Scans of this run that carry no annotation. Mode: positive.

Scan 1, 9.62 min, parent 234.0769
strong (>30%): 112.0740 144.9934 234.0779
medium (5-30%): 103.0399

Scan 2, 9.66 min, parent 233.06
strong (>30%): 112.0738 144.9935 233.0636

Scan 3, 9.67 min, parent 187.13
strong (>30%): 88.0224 187.1265
medium (5-30%): 83.0864 104.9931
weak (<5%): 116.0710

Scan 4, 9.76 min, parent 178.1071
strong (>30%): 132.1024 178.1080
medium (5-30%): 88.0225 88.0767 114.0919

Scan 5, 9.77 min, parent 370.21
strong (>30%): 103.0397
medium (5-30%): 128.9284 131.0709 147.0661 235.1176 240.2219 271.0848 321.1537

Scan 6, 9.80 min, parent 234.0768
strong (>30%): 103.0398 112.0741 144.9934 234.0776
weak (<5%): 196.8099

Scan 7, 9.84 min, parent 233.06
strong (>30%): 112.0741 144.9934
medium (5-30%): 118.0866
weak (<5%): 89.1020 125.9759 132.1536 215.8884

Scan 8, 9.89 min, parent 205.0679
strong (>30%): 149.0237 205.0688
medium (5-30%): 57.0709 116.0536 142.0357 163.9689 181.9795

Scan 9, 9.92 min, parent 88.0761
strong (>30%): 70.0662 88.0765
medium (5-30%): 72.0454 72.0817

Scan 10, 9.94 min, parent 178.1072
strong (>30%): 132.1024 178.1082
medium (5-30%): 88.0223 88.0764 114.0920
weak (<5%): 149.0237

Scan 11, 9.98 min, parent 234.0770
strong (>30%): 112.0739 144.9934 234.0781

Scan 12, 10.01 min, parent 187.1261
strong (>30%): 88.0224 187.1266
medium (5-30%): 83.0865 116.0713
weak (<5%): 84.0452

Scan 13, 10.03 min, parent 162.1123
strong (>30%): 162.1129
medium (5-30%): 60.0820 76.0765 87.0449
weak (<5%): 58.0661 73.0296 98.0610 105.0340 124.1168 126.0920 144.0076

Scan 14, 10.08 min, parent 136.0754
strong (>30%): 91.0550 119.0499 136.0762
weak (<5%): 72.0204 93.9565

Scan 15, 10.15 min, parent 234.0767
strong (>30%): 112.0737 144.9933 234.0774
weak (<5%): 103.0397

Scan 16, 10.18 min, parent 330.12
strong (>30%): 103.0397 104.0430 330.1169
medium (5-30%): 98.9847 103.0759 104.0794 105.0441 113.0215 147.0654 150.0534 152.0684 192.0956 266.1319 312.1379
weak (<5%): 83.0113 87.0448 201.0373

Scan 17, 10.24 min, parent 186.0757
strong (>30%): 128.0711 140.0709 158.0816 186.0765
medium (5-30%): 88.0224 100.0764 112.0763 114.0555 116.0712 130.0868 143.0455
weak (<5%): 159.0850

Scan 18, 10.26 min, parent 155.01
strong (>30%): 98.9849
medium (5-30%): 57.0346 155.0107

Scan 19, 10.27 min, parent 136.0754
strong (>30%): 91.0550 119.0497 136.0761

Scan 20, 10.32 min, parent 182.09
strong (>30%): 95.0611 136.0761 165.0550
medium (5-30%): 119.0498 123.0446 147.0444 182.0939

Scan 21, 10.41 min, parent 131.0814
strong (>30%): 56.0506 84.0453 85.0769 88.0402 102.0557 131.0819
medium (5-30%): 57.0458 58.0661 60.0454 68.0504 72.0454 72.0692 85.0294 86.0612 86.0973 87.0926 100.0402 113.0709

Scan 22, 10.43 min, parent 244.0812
strong (>30%): 97.0291 130.0503
medium (5-30%): 84.0455 142.0504 180.0659 226.0724
weak (<5%): 244.0840

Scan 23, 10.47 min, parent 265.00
strong (>30%): 103.0397 223.9778 241.9881 265.0039
medium (5-30%): 256.0044
weak (<5%): 77.9984 87.0456 97.0285 175.0368

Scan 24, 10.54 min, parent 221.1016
strong (>30%): 59.0502 103.0397 103.0760
medium (5-30%): 74.0609 87.0450 119.0708
weak (<5%): 99.0449

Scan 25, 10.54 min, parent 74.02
strong (>30%): 51.3809 51.6192 56.0504 57.0458 59.7801 60.3449

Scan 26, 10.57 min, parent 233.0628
strong (>30%): 144.9935 233.0633
medium (5-30%): 107.9540 112.0739
weak (<5%): 70.0972 137.1810 144.8754

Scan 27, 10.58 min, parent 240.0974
strong (>30%): 194.0927 240.0988
medium (5-30%): 60.0454 89.0603 95.0609 166.0979 196.1089 212.1040

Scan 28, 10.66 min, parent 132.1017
strong (>30%): 55.0554 70.0660 101.0604 114.0922 132.1025
medium (5-30%): 59.0501 83.0502

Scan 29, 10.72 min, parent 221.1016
strong (>30%): 59.0502 87.0449 103.0397 103.0761
weak (<5%): 119.0711

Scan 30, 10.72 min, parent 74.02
strong (>30%): 52.6043 55.2841 56.0505

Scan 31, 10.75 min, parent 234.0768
strong (>30%): 144.9932 234.0788
medium (5-30%): 69.9268 73.0293 112.0739 160.9952
weak (<5%): 150.1312

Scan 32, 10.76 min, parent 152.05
strong (>30%): 59.0740 152.0474
medium (5-30%): 58.0662 134.0607
weak (<5%): 69.9804

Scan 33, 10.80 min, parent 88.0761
strong (>30%): 70.0661 88.0765
medium (5-30%): 72.0453 72.0818

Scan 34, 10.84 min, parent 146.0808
strong (>30%): 60.0454 70.0296 82.0660 100.0400 100.0763 128.0711 146.0815
medium (5-30%): 86.0608 88.0401 118.0506
weak (<5%): 55.0553

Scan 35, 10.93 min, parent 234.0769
strong (>30%): 112.0735 144.9934 234.0771
medium (5-30%): 115.0758
weak (<5%): 231.9590

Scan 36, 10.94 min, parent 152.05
strong (>30%): 59.0741 152.0475
medium (5-30%): 58.0663

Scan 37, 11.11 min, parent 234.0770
strong (>30%): 112.0736 144.9935 174.0766 234.0779
medium (5-30%): 69.9823 201.1919

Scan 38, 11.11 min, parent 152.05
strong (>30%): 58.0662 59.0741 152.0478
weak (<5%): 58.0462 119.1176

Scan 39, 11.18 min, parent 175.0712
strong (>30%): 70.0661 86.0609 87.0449 89.0353 98.9849 113.0716 114.0556 175.0714
medium (5-30%): 72.0455 84.9725 112.0763 115.0876
weak (<5%): 51.9782 85.9704

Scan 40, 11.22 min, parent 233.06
strong (>30%): 112.0739 144.9934 174.0768
weak (<5%): 83.9122

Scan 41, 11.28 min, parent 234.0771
strong (>30%): 112.0737 144.9934 234.0782
medium (5-30%): 174.0766

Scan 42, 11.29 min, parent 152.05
strong (>30%): 58.0661 59.0740 152.0477
weak (<5%): 52.9845 87.1031

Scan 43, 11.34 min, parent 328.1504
strong (>30%): 98.9850 114.0556 227.1034 328.1507
medium (5-30%): 174.9935 228.1061 286.1391
weak (<5%): 60.9595 172.0785 183.1134 185.0920 265.8618 277.1608

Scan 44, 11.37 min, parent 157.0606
strong (>30%): 111.0559 139.0505 157.0611
medium (5-30%): 116.9726 116.9858

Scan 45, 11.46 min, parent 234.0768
strong (>30%): 112.0740 144.9934 234.0781
medium (5-30%): 103.0398

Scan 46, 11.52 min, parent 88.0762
strong (>30%): 70.0661 88.0765
medium (5-30%): 72.0453 72.0818

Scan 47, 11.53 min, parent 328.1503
strong (>30%): 98.9850 114.0556 227.1033 328.1523
medium (5-30%): 174.9929 183.1130 185.0930 196.0721

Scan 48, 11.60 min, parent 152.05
strong (>30%): 58.0663 59.0741 152.0477
weak (<5%): 78.0396

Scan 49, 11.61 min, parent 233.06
strong (>30%): 112.0739 144.9932 233.0638
medium (5-30%): 103.0395 174.0772

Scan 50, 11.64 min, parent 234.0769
strong (>30%): 112.0741 144.9937 234.0781
weak (<5%): 164.6965

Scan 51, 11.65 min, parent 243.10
strong (>30%): 243.0997
medium (5-30%): 136.1314 148.1258 225.0885

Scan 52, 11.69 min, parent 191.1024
strong (>30%): 62.0611
medium (5-30%): 84.0452 128.0712 130.0504 173.0926 174.0769
weak (<5%): 111.0448 149.0239 191.1028

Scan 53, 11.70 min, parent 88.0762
strong (>30%): 70.0661 88.0765
medium (5-30%): 72.0454 72.0818

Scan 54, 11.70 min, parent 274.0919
strong (>30%): 97.0291 130.0503
medium (5-30%): 84.0453 114.0557 127.0392 142.0505 226.0721 238.0711 256.0826 274.0934
weak (<5%): 192.0671

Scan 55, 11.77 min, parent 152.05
strong (>30%): 59.0740 152.0478
medium (5-30%): 58.0663
weak (<5%): 76.9387

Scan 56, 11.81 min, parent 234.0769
strong (>30%): 144.9933 234.0781
medium (5-30%): 112.0738
weak (<5%): 50.9316 76.9124

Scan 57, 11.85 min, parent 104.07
strong (>30%): 87.0449
medium (5-30%): 60.0817 69.0345 86.0609 104.0715

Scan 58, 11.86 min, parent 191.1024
strong (>30%): 62.0611 73.0294 130.0869
medium (5-30%): 59.0502 84.0453 87.0449 99.0452 128.0710 130.0503 149.0240 174.0764 191.1032
weak (<5%): 103.0761 112.0761 117.0552

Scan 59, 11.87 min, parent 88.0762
strong (>30%): 70.0661 88.0765
medium (5-30%): 72.0453 72.0817

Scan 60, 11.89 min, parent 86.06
strong (>30%): 69.0345
medium (5-30%): 53.0033 68.0504 86.0609

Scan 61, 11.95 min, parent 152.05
strong (>30%): 58.0662 59.0740 152.0474

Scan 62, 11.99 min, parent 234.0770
strong (>30%): 112.0739 144.9935 234.0779
medium (5-30%): 111.0404 192.0540

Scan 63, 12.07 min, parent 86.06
strong (>30%): 69.0345 86.0609
medium (5-30%): 53.0033 68.0505

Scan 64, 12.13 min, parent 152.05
strong (>30%): 59.0740 152.0475
medium (5-30%): 58.0663
weak (<5%): 57.8958 107.0861

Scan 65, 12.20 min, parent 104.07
strong (>30%): 86.0609 87.0449
medium (5-30%): 69.0344
weak (<5%): 60.0819 104.0712

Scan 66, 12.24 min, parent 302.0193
strong (>30%): 112.1002
medium (5-30%): 70.0662 71.9302 72.9380 90.9485 99.9489 114.9358 115.9797 130.9668 132.9461 174.0091 212.8552 302.0196

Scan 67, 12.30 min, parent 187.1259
strong (>30%): 88.0224 187.1270
medium (5-30%): 83.0864

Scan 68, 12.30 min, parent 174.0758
strong (>30%): 114.0556
medium (5-30%): 70.0661 98.9851 128.0712 158.0814 174.0751

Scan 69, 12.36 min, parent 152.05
strong (>30%): 58.0662 59.0740 152.0477
weak (<5%): 125.0609

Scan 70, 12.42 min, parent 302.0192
strong (>30%): 112.1001
medium (5-30%): 70.0662 71.9303 72.9382 90.9486 99.9489 114.9357 132.9463 157.0060 174.0092 302.0199
weak (<5%): 116.9515 243.0074

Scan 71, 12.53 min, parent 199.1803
strong (>30%): 74.0974
medium (5-30%): 69.0708 100.0761 111.1176 175.9858 199.1804

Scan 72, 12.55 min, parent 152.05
strong (>30%): 59.0741 152.0478
medium (5-30%): 58.0662
weak (<5%): 59.3180 60.1968 74.1518 126.3553 141.7757

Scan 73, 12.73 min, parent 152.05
strong (>30%): 59.0741 152.0477
medium (5-30%): 58.0662
weak (<5%): 76.9315 91.0748

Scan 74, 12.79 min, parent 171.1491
strong (>30%): 72.0453 89.0718 171.1497
medium (5-30%): 83.0864

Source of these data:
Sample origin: Flavobacterium_sp
MS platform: Q Exactive
Preparation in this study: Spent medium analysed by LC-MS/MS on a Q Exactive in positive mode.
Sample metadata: material: spent medium; method: Q Exactive, positive mode, LC-MS/MS; strain: URHB0058; treatment: bacterial isolate incubation in plant exudates
Title: Avena isolates exudates uptake
Keywords: Avena, isolates, exudates, uptake
Repository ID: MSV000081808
